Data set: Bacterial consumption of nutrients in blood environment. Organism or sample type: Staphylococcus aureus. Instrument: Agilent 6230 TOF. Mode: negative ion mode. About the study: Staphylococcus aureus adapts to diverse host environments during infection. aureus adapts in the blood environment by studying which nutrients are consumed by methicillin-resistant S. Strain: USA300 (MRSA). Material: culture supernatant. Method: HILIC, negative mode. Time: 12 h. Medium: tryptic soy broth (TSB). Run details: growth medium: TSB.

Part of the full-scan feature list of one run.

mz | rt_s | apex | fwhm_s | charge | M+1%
413.236 | 280 | 1.1e4 | 18 | - | -
506.254 | 280 | 1.1e4 | 16 | - | -
434.157 | 280 | 8.4e3 | 32 | - | -
306.118 | 280 | 8.0e3 | 23 | - | -
509.237 | 280 | 7.1e3 | 8 | - | -
482.232 | 280 | 6.6e3 | 11 | - | -
218.037 | 280 | 6.0e3 | 6 | - | -
452.218 | 280 | 5.7e3 | 11 | - | -
549.234 | 280 | 5.6e3 | 10 | - | -
332.134 | 280 | 5.4e3 | 11 | - | -
140.931 | 280 | 5.3e3 | 7 | - | -
186.017 | 281 | 2.8e4 | 11 | - | -
442.184 | 281 | 2.1e4 | 10 | - | -
725.142 | 281 | 1.7e4 | 13 | 1 | 34
486.250 | 281 | 9.7e3 | 7 | - | -
514.266 | 281 | 7.8e3 | 12 | - | -
572.290 | 281 | 7.2e3 | 13 | - | -
258.066 | 281 | 6.5e3 | 15 | - | -
1037.998 | 281 | 6.3e3 | 50 | - | -
703.158 | 282 | 4.2e4 | 13 | 1 | 30
311.100 | 282 | 2.9e4 | 7 | - | -
275.121 | 282 | 2.4e4 | 9 | - | -
360.178 | 282 | 1.6e4 | 45 | - | -
379.183 | 282 | 1.4e4 | 4 | - | -
413.169 | 282 | 1.4e4 | 14 | - | -
519.254 | 282 | 1.2e4 | 14 | - | -
150.041 | 282 | 8.5e3 | 8 | - | -
188.016 | 282 | 8.4e3 | 5 | - | -
541.261 | 282 | 7.9e3 | 6 | - | -
136.974 | 282 | 7.5e3 | 12 | - | -
783.099 | 282 | 5.7e3 | 7 | - | -
412.172 | 283 | 4.3e4 | 45 | - | -
354.128 | 283 | 4.0e4 | 20 | - | -
311.047 | 283 | 2.8e4 | 22 | - | -
472.218 | 283 | 2.0e4 | 10 | - | -
423.210 | 283 | 1.4e4 | 6 | - | -
313.094 | 283 | 1.3e4 | 10 | - | -
313.048 | 283 | 1.3e4 | 10 | - | -
372.146 | 283 | 9.1e3 | 11 | - | -
348.167 | 284 | 1.7e4 | 14 | - | -
299.080 | 284 | 8.1e3 | 7 | - | -
365.165 | 285 | 2.3e4 | 14 | - | -
238.987 | 285 | 2.1e4 | 28 | - | -
490.180 | 285 | 1.4e4 | 12 | - | -
242.038 | 285 | 6.8e3 | 5 | - | -
247.968 | 285 | 6.1e3 | 8 | - | -
389.122 | 286 | 4.6e4 | 9 | - | -
462.241 | 286 | 3.9e4 | 16 | - | -
403.115 | 286 | 2.6e4 | 8 | - | -
466.138 | 286 | 1.7e4 | 21 | - | -
384.144 | 286 | 1.3e4 | 7 | - | -
305.101 | 286 | 1.3e4 | 6 | - | -
285.002 | 286 | 1.2e4 | 12 | - | -
524.245 | 286 | 1.1e4 | 15 | - | -
335.090 | 286 | 1.1e4 | 26 | - | -
471.201 | 286 | 9.4e3 | 18 | - | -
468.136 | 286 | 7.2e3 | 8 | - | -
291.108 | 287 | 8.0e3 | 10 | - | -
345.120 | 288 | 1.6e4 | 7 | - | -
379.191 | 288 | 1.6e4 | 4 | - | -
694.273 | 288 | 7.2e3 | 68 | - | -
390.183 | 289 | 3.7e4 | 9 | - | -
586.267 | 289 | 3.7e4 | 10 | 1 | 40
607.217 | 289 | 2.0e4 | 10 | - | -
375.150 | 289 | 1.8e4 | 6 | - | -
808.303 | 289 | 1.6e4 | 4 | - | -
602.262 | 289 | 9.9e3 | 6 | - | -
521.238 | 289 | 9.2e3 | 5 | - | -
491.255 | 290 | 4.6e4 | 4 | - | -
249.087 | 290 | 3.9e4 | 4 | - | -
387.184 | 290 | 3.5e4 | 6 | - | -
261.041 | 290 | 3.0e4 | 4 | - | -
490.255 | 290 | 2.6e4 | 11 | - | -
492.252 | 290 | 1.9e4 | 6 | - | -
487.115 | 290 | 1.6e4 | 4 | - | -
329.030 | 290 | 1.5e4 | 5 | - | -
752.403 | 290 | 1.5e4 | 21 | - | -
303.007 | 290 | 1.4e4 | 4 | - | -
498.144 | 290 | 1.3e4 | 5 | - | -
625.283 | 290 | 1.2e4 | 7 | - | -
272.123 | 291 | 2.6e4 | 4 | - | -
219.077 | 291 | 1.8e4 | 7 | - | -
580.291 | 291 | 1.0e4 | 18 | - | -
327.123 | 292 | 3.9e4 | 25 | - | -
475.241 | 292 | 3.1e4 | 5 | - | -
275.071 | 292 | 2.8e4 | 17 | - | -
417.206 | 292 | 2.4e4 | 27 | 1 | 38
560.310 | 292 | 2.1e4 | 17 | - | -
255.056 | 292 | 2.0e4 | 8 | - | -
699.342 | 292 | 1.9e4 | 4 | - | -
604.324 | 292 | 1.7e4 | 8 | 1 | 56
428.175 | 292 | 1.7e4 | 14 | - | -
645.364 | 292 | 1.6e4 | 14 | - | -
606.297 | 292 | 1.3e4 | 6 | - | -
618.319 | 292 | 1.2e4 | 9 | - | -
531.219 | 292 | 1.2e4 | 11 | - | -
638.328 | 292 | 1.2e4 | 6 | - | -
220.071 | 292 | 1.1e4 | 17 | - | -
609.297 | 292 | 1.1e4 | 4 | - | -
766.497 | 292 | 1.1e4 | 9 | - | -
512.242 | 292 | 1.1e4 | 15 | - | -
568.313 | 292 | 9.4e3 | 8 | - | -
756.472 | 292 | 9.3e3 | 7 | - | -
851.545 | 292 | 8.3e3 | 4 | - | -
765.343 | 292 | 7.8e3 | 14 | - | -
712.456 | 293 | 4.5e4 | 13 | 1 | 45
363.184 | 293 | 4.5e4 | 30 | - | -
444.196 | 293 | 4.4e4 | 33 | - | -
315.116 | 293 | 4.3e4 | 15 | - | -
257.068 | 293 | 4.1e4 | 24 | - | -
342.237 | 293 | 4.1e4 | 8 | 1 | 22
465.243 | 293 | 4.0e4 | 11 | 1 | 26
523.239 | 293 | 4.0e4 | 24 | - | -
451.234 | 293 | 3.8e4 | 13 | - | -
243.163 | 293 | 3.8e4 | 5 | - | -
382.186 | 293 | 3.7e4 | 54 | - | -
279.144 | 293 | 3.6e4 | 5 | - | -
415.209 | 293 | 3.4e4 | 8 | - | -
627.400 | 293 | 3.1e4 | 13 | 1 | 42
221.091 | 293 | 2.9e4 | 15 | - | -
430.179 | 293 | 2.7e4 | 5 | - | -
386.148 | 293 | 2.5e4 | 47 | - | -
403.216 | 293 | 2.5e4 | 23 | - | -
441.192 | 293 | 2.3e4 | 32 | - | -
216.084 | 293 | 2.3e4 | 12 | - | -
238.094 | 293 | 2.2e4 | 23 | - | -
395.165 | 293 | 2.1e4 | 27 | - | -
458.196 | 293 | 2.1e4 | 35 | - | -
524.340 | 293 | 2.0e4 | 14 | - | -
339.168 | 293 | 2.0e4 | 39 | - | -
501.240 | 293 | 2.0e4 | 40 | - | -
528.297 | 293 | 2.0e4 | 7 | - | -
483.221 | 293 | 2.0e4 | 22 | - | -
180.972 | 293 | 1.7e4 | 6 | - | -
506.252 | 293 | 1.6e4 | 10 | - | -
544.301 | 293 | 1.6e4 | 11 | - | -
232.058 | 293 | 1.6e4 | 4 | - | -
524.254 | 293 | 1.5e4 | 12 | - | -
562.286 | 293 | 1.5e4 | 7 | - | -
520.269 | 293 | 1.5e4 | 17 | - | -
499.226 | 293 | 1.5e4 | 23 | - | -
296.108 | 293 | 1.4e4 | 15 | - | -
597.286 | 293 | 1.2e4 | 27 | - | -
385.242 | 293 | 1.1e4 | 6 | - | -
480.231 | 293 | 1.1e4 | 6 | - | -
726.465 | 293 | 9.8e3 | 9 | - | -
803.434 | 293 | 9.3e3 | 22 | - | -
598.285 | 293 | 8.8e3 | 48 | - | -
640.326 | 293 | 8.2e3 | 5 | - | -
561.285 | 293 | 8.1e3 | 19 | - | -
1021.606 | 293 | 7.4e3 | 16 | - | -
288.055 | 293 | 7.0e3 | 4 | - | -
232.119 | 294 | 4.1e4 | 8 | - | -
239.097 | 294 | 3.7e4 | 11 | - | -
269.109 | 294 | 3.6e4 | 16 | - | -
456.231 | 294 | 3.5e4 | 6 | - | -
270.095 | 294 | 2.5e4 | 7 | - | -
467.228 | 294 | 2.3e4 | 5 | - | -
539.141 | 294 | 2.0e4 | 16 | - | -
402.154 | 294 | 1.9e4 | 5 | - | -
481.233 | 294 | 1.9e4 | 11 | - | -
416.174 | 294 | 1.7e4 | 30 | - | -
558.306 | 294 | 1.5e4 | 4 | - | -
348.144 | 294 | 9.4e3 | 7 | - | -
512.249 | 294 | 8.8e3 | 7 | - | -
290.124 | 294 | 8.0e3 | 6 | - | -
306.118 | 294 | 8.0e3 | 4 | - | -
398.173 | 295 | 3.7e4 | 4 | - | -
781.517 | 295 | 1.8e4 | 4 | - | -
316.043 | 295 | 1.6e4 | 4 | - | -
498.217 | 295 | 6.7e3 | 10 | - | -
503.283 | 296 | 3.1e4 | 6 | 1 | 48
566.284 | 296 | 1.5e4 | 11 | - | -
567.279 | 296 | 7.8e3 | 5 | - | -
579.321 | 297 | 4.3e4 | 11 | - | -
621.196 | 297 | 4.2e4 | 7 | 1 | 34
519.261 | 297 | 3.1e4 | 11 | - | -
718.414 | 297 | 2.4e4 | 14 | - | -
451.120 | 297 | 2.3e4 | 5 | - | -
613.309 | 297 | 2.2e4 | 20 | - | -
226.073 | 297 | 2.1e4 | 6 | - | -
585.282 | 297 | 2.0e4 | 14 | - | -
592.303 | 297 | 1.9e4 | 10 | - | -
218.041 | 297 | 1.7e4 | 7 | - | -
601.259 | 297 | 1.4e4 | 14 | - | -
603.361 | 297 | 1.1e4 | 8 | - | -
652.329 | 297 | 1.1e4 | 10 | - | -
614.305 | 297 | 1.1e4 | 20 | - | -
686.377 | 297 | 9.7e3 | 14 | - | -
510.244 | 297 | 8.9e3 | 6 | - | -
484.220 | 297 | 8.4e3 | 5 | - | -
430.233 | 298 | 4.3e4 | 10 | - | -
507.248 | 298 | 3.9e4 | 11 | - | -
443.249 | 298 | 3.9e4 | 14 | - | -
407.188 | 298 | 3.5e4 | 8 | - | -
424.124 | 298 | 3.4e4 | 7 | - | -
671.394 | 298 | 2.5e4 | 17 | - | -
547.298 | 298 | 2.5e4 | 20 | - | -
493.235 | 298 | 2.4e4 | 47 | - | -
478.211 | 298 | 2.3e4 | 4 | - | -
685.387 | 298 | 2.1e4 | 21 | - | -
655.177 | 298 | 2.1e4 | 7 | - | -
469.226 | 298 | 2.1e4 | 12 | - | -
548.296 | 298 | 2.1e4 | 13 | - | -
604.310 | 298 | 2.0e4 | 6 | 1 | 51
696.426 | 298 | 1.8e4 | 13 | - | -
588.344 | 298 | 1.8e4 | 5 | - | -
624.317 | 298 | 1.6e4 | 8 | - | -
508.258 | 298 | 1.5e4 | 7 | - | -
513.236 | 298 | 1.5e4 | 12 | - | -
782.414 | 298 | 1.4e4 | 7 | - | -
655.366 | 298 | 1.4e4 | 4 | - | -
537.230 | 298 | 1.1e4 | 10 | - | -
703.393 | 298 | 1.1e4 | 10 | - | -
675.366 | 298 | 1.0e4 | 6 | - | -
521.236 | 298 | 9.6e3 | 4 | - | -
470.153 | 298 | 9.3e3 | 6 | - | -
575.331 | 298 | 9.2e3 | 6 | - | -
611.281 | 298 | 8.2e3 | 6 | - | -
559.271 | 298 | 8.1e3 | 4 | - | -
776.453 | 299 | 3.7e4 | 6 | 1 | 44
735.391 | 299 | 3.5e4 | 7 | 1 | 51
402.160 | 299 | 2.6e4 | 5 | - | -
574.345 | 299 | 2.6e4 | 11 | - | -
610.295 | 299 | 1.8e4 | 20 | - | -
502.247 | 299 | 1.6e4 | 13 | - | -
534.288 | 299 | 1.6e4 | 8 | - | -
385.166 | 299 | 1.6e4 | 7 | - | -
754.334 | 299 | 1.4e4 | 5 | 1 | 59
687.252 | 299 | 1.2e4 | 5 | - | -
396.034 | 299 | 1.1e4 | 4 | - | -
915.545 | 299 | 1.1e4 | 4 | - | -
683.348 | 299 | 1.1e4 | 8 | - | -
659.380 | 299 | 1.0e4 | 4 | - | -
515.262 | 299 | 1.0e4 | 14 | - | -
672.388 | 299 | 1.0e4 | 13 | - | -
557.269 | 299 | 1.0e4 | 5 | - | -
571.268 | 299 | 9.7e3 | 6 | - | -
301.189 | 299 | 9.1e3 | 6 | - | -
230.011 | 300 | 3.9e4 | 7 | - | -
370.151 | 300 | 3.4e4 | 8 | - | -
287.118 | 300 | 3.1e4 | 7 | - | -
317.091 | 300 | 2.3e4 | 24 | - | -
622.308 | 300 | 2.2e4 | 7 | - | -
538.355 | 300 | 2.0e4 | 7 | - | -
461.084 | 300 | 1.8e4 | 6 | - | -
529.256 | 300 | 1.8e4 | 13 | - | -
166.062 | 300 | 1.6e4 | 5 | - | -
670.162 | 300 | 1.3e4 | 6 | - | -
176.089 | 300 | 1.2e4 | 7 | - | -
632.337 | 300 | 8.0e3 | 12 | - | -
514.311 | 301 | 3.0e4 | 4 | - | -
479.237 | 301 | 2.7e4 | 11 | - | -
382.178 | 301 | 2.7e4 | 7 | - | -
313.094 | 301 | 2.3e4 | 7 | - | -
130.086 | 301 | 2.2e4 | 8 | - | -
626.291 | 301 | 1.9e4 | 10 | - | -
387.122 | 301 | 1.9e4 | 9 | - | -
592.128 | 301 | 1.8e4 | 6 | - | -
291.117 | 301 | 1.6e4 | 4 | - | -
348.072 | 301 | 1.5e4 | 12 | - | -
228.142 | 301 | 1.5e4 | 12 | - | -
341.129 | 301 | 1.5e4 | 17 | - | -
306.116 | 301 | 1.4e4 | 5 | - | -
550.354 | 301 | 1.3e4 | 5 | - | -
455.103 | 301 | 1.2e4 | 10 | - | -
765.349 | 301 | 1.1e4 | 8 | - | -
614.387 | 301 | 9.6e3 | 11 | - | -
669.394 | 302 | 4.3e4 | 14 | - | -
301.099 | 302 | 4.1e4 | 7 | - | -
308.110 | 302 | 4.0e4 | 14 | - | -
346.075 | 302 | 3.8e4 | 5 | - | -
355.138 | 302 | 3.8e4 | 14 | - | -
251.028 | 302 | 3.0e4 | 7 | - | -
572.297 | 302 | 2.9e4 | 5 | - | -
310.099 | 302 | 2.8e4 | 7 | - | -
270.144 | 302 | 2.8e4 | 6 | - | -
173.011 | 302 | 2.6e4 | 5 | - | -
202.071 | 302 | 2.5e4 | 6 | - | -
373.210 | 302 | 2.5e4 | 7 | - | -
137.034 | 302 | 2.3e4 | 6 | - | -
541.142 | 302 | 2.0e4 | 12 | - | -
636.322 | 302 | 1.4e4 | 16 | - | -
628.297 | 302 | 1.3e4 | 5 | - | -
540.259 | 302 | 1.3e4 | 5 | - | -
219.080 | 302 | 1.1e4 | 8 | - | -
608.291 | 302 | 1.1e4 | 5 | - | -
568.316 | 302 | 1.1e4 | 4 | - | -
222.044 | 302 | 1.1e4 | 4 | - | -
274.106 | 302 | 1.1e4 | 4 | - | -
494.236 | 302 | 9.9e3 | 14 | - | -
819.420 | 302 | 8.7e3 | 4 | - | -
590.326 | 303 | 4.2e4 | 18 | - | -
297.097 | 303 | 4.1e4 | 5 | - | -
538.263 | 303 | 3.8e4 | 13 | - | -
392.177 | 303 | 3.3e4 | 6 | - | -
440.196 | 303 | 3.2e4 | 19 | - | -
491.238 | 303 | 3.2e4 | 6 | - | -
390.176 | 303 | 3.0e4 | 9 | - | -
427.188 | 303 | 2.9e4 | 15 | - | -
467.219 | 303 | 2.8e4 | 7 | - | -
586.290 | 303 | 2.4e4 | 7 | - | -
410.109 | 303 | 2.3e4 | 6 | - | -
251.106 | 303 | 2.2e4 | 16 | - | -
345.125 | 303 | 2.0e4 | 8 | - | -
511.238 | 303 | 1.9e4 | 19 | - | -
705.228 | 303 | 1.7e4 | 7 | - | -
184.020 | 303 | 1.7e4 | 9 | - | -
183.040 | 303 | 1.6e4 | 4 | - | -
483.204 | 303 | 1.5e4 | 6 | - | -
751.363 | 303 | 1.4e4 | 4 | - | -
200.027 | 303 | 1.4e4 | 4 | - | -
250.102 | 303 | 1.3e4 | 6 | - | -
609.308 | 303 | 1.0e4 | 12 | - | -
320.144 | 303 | 1.0e4 | 8 | - | -
612.288 | 303 | 9.8e3 | 8 | - | -
598.281 | 303 | 9.7e3 | 6 | - | -
543.254 | 303 | 9.6e3 | 24 | - | -
389.180 | 304 | 4.6e4 | 6 | - | -
505.229 | 304 | 4.0e4 | 7 | - | -
439.197 | 304 | 3.6e4 | 7 | - | -
260.039 | 304 | 3.3e4 | 5 | - | -
790.297 | 304 | 3.3e4 | 6 | - | -
331.112 | 304 | 3.1e4 | 8 | - | -
495.208 | 304 | 2.9e4 | 13 | - | -
246.025 | 304 | 2.8e4 | 7 | - | -
88.040 | 304 | 2.0e4 | 10 | - | -
524.245 | 304 | 2.0e4 | 4 | - | -
194.048 | 304 | 2.0e4 | 10 | - | -
506.248 | 304 | 2.0e4 | 9 | - | -
174.076 | 304 | 1.9e4 | 10 | - | -
594.274 | 304 | 1.9e4 | 6 | - | -
623.337 | 304 | 1.9e4 | 5 | - | -
591.322 | 304 | 1.8e4 | 18 | - | -
496.309 | 304 | 1.6e4 | 15 | - | -
705.357 | 304 | 1.5e4 | 6 | - | -
631.356 | 304 | 1.5e4 | 10 | - | -
645.345 | 304 | 1.5e4 | 8 | - | -
500.281 | 304 | 1.4e4 | 6 | - | -
595.377 | 304 | 1.3e4 | 7 | - | -
689.368 | 304 | 1.2e4 | 15 | 1 | 63
624.297 | 304 | 1.1e4 | 8 | - | -
692.381 | 304 | 1.0e4 | 6 | - | -
687.354 | 304 | 1.0e4 | 5 | - | -
566.278 | 304 | 9.4e3 | 7 | - | -
889.365 | 304 | 9.0e3 | 4 | - | -
789.415 | 304 | 8.2e3 | 6 | - | -
477.251 | 305 | 4.4e4 | 4 | - | -
392.113 | 305 | 4.3e4 | 5 | - | -
497.220 | 305 | 3.3e4 | 12 | - | -
617.377 | 305 | 3.1e4 | 7 | 1 | 51
423.196 | 305 | 2.4e4 | 4 | - | -
417.211 | 305 | 2.4e4 | 6 | - | -
476.226 | 305 | 1.9e4 | 17 | - | -
719.376 | 305 | 1.8e4 | 5 | 1 | 53
280.106 | 305 | 1.7e4 | 12 | - | -
172.020 | 305 | 1.7e4 | 4 | - | -
675.324 | 305 | 1.5e4 | 4 | - | -
691.353 | 305 | 1.3e4 | 10 | - | -
746.408 | 305 | 1.2e4 | 5 | - | -
707.354 | 305 | 1.1e4 | 10 | - | -
679.345 | 305 | 8.9e3 | 4 | - | -
565.271 | 305 | 8.1e3 | 10 | - | -
562.295 | 306 | 3.9e4 | 6 | - | -
516.270 | 306 | 3.4e4 | 5 | - | -
518.311 | 306 | 3.0e4 | 5 | - | -
682.376 | 306 | 3.0e4 | 5 | - | -
448.228 | 306 | 2.8e4 | 6 | - | -
564.282 | 306 | 2.3e4 | 12 | - | -
404.134 | 306 | 2.2e4 | 7 | - | -
464.235 | 306 | 1.8e4 | 8 | - | -
676.372 | 306 | 1.8e4 | 5 | - | -
677.357 | 306 | 1.8e4 | 6 | 1 | 47
659.351 | 306 | 1.6e4 | 6 | - | -
403.190 | 306 | 1.5e4 | 6 | - | -
536.269 | 306 | 1.2e4 | 14 | - | -
340.130 | 306 | 1.1e4 | 5 | - | -
748.406 | 306 | 9.8e3 | 4 | - | -
688.387 | 306 | 8.6e3 | 4 | - | -
760.414 | 306 | 8.4e3 | 4 | - | -
730.396 | 306 | 8.0e3 | 4 | - | -
504.297 | 307 | 3.7e4 | 6 | - | -
714.435 | 307 | 3.2e4 | 6 | 1 | 45
373.205 | 307 | 2.9e4 | 6 | - | -
704.383 | 307 | 8.9e3 | 4 | - | -
778.394 | 307 | 8.8e3 | 4 | - | -
774.420 | 307 | 8.0e3 | 5 | - | -
670.410 | 308 | 2.5e4 | 4 | - | -
601.350 | 308 | 2.5e4 | 7 | - | -
767.465 | 308 | 2.2e4 | 4 | - | -
315.082 | 308 | 1.6e4 | 4 | - | -
843.478 | 308 | 1.5e4 | 6 | 1 | 50
351.058 | 308 | 5.5e3 | 14 | - | -
357.210 | 309 | 1.5e4 | 8 | - | -
337.062 | 309 | 8.3e3 | 5 | - | -
288.155 | 310 | 4.4e4 | 5 | - | -
203.102 | 310 | 4.4e4 | 4 | - | -
258.145 | 310 | 4.2e4 | 4 | - | -
304.150 | 310 | 3.1e4 | 6 | - | -
437.272 | 310 | 2.8e4 | 7 | - | -
